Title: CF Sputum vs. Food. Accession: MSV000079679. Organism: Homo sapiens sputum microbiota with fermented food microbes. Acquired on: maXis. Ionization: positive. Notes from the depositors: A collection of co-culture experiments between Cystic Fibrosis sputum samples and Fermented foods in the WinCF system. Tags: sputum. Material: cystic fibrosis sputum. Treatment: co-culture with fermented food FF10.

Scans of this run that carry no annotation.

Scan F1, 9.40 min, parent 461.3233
strong (>30%): 461.325
medium (5-30%): 95.082 110.110 114.062 139.071 151.139 175.071 186.083 192.176 203.034 224.207 267.277 313.125 318.157 333.263 407.240 458.325 459.151

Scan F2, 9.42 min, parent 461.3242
strong (>30%): 461.322
medium (5-30%): 85.102 86.053 95.088 119.086 121.103 173.130 174.039 212.042 237.191 245.224 271.165 279.230 323.327 371.324 389.216 415.282 459.411

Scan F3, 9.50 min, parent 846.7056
strong (>30%): 184.073
medium (5-30%): 185.078 494.562 661.611 666.643 667.640 684.651
weak (<5%): 181.124 264.281 309.170 522.599 601.535 648.624 662.613 686.663 843.604 844.654 846.705

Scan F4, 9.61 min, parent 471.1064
strong (>30%): 116.053 172.115
medium (5-30%): 90.052 98.100 99.027 109.063 117.056 135.083 153.128 157.161 162.013 190.093 195.167 244.273 287.051 298.312 447.169 471.106

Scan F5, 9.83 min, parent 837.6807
strong (>30%): 184.073
medium (5-30%): 146.981 185.075 186.077 236.240 264.269 492.477 493.480 778.611 779.618 781.599 817.587 834.603 835.613 835.745 837.672
weak (<5%): 654.610 777.548

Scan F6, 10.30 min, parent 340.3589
strong (>30%): 340.358
medium (5-30%): 82.067 88.077 93.069 105.069 113.107 123.076 130.120 135.115 143.143 183.172 184.077 186.103 205.161 213.194 285.316 296.152 309.154

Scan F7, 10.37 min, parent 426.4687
strong (>30%): 324.329 426.467
medium (5-30%): 109.101 111.115 113.134 119.084 121.090 133.089 187.175 197.116 198.217 217.165 231.157 231.178 244.265 423.383 424.416 424.472

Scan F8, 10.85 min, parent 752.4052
strong (>30%): 184.073 709.379 710.382 711.378
medium (5-30%): 86.099 183.211 183.984 185.075 279.274 287.272 314.276 359.259 387.291 607.565 611.530 712.379 713.382 749.520

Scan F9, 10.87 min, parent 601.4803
strong (>30%): 321.237 601.479
medium (5-30%): 118.084 124.083 132.103 133.085 138.100 164.117 271.224 283.261 312.299 322.238 323.241 438.506 522.586 598.608 599.516 599.603

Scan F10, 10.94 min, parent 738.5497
strong (>30%): 738.550
medium (5-30%): 109.101 164.011 184.073 207.136 247.146 361.278 379.273 593.572 597.485 601.510 683.492 735.560
weak (<5%): 83.090 186.078 229.197 407.361 734.557

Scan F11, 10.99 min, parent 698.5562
strong (>30%): 184.071 325.274 337.273 338.272 364.261 559.471
medium (5-30%): 95.089 118.084 119.084 187.131 264.268 311.258 339.287 376.267 518.482 536.524 695.628 696.630

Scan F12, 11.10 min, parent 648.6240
strong (>30%): 264.267
medium (5-30%): 101.068 147.112 176.066 252.270 262.173 262.251 265.268 282.279 292.300 394.267 535.362 628.594 632.628 645.482 646.471 646.627 648.625
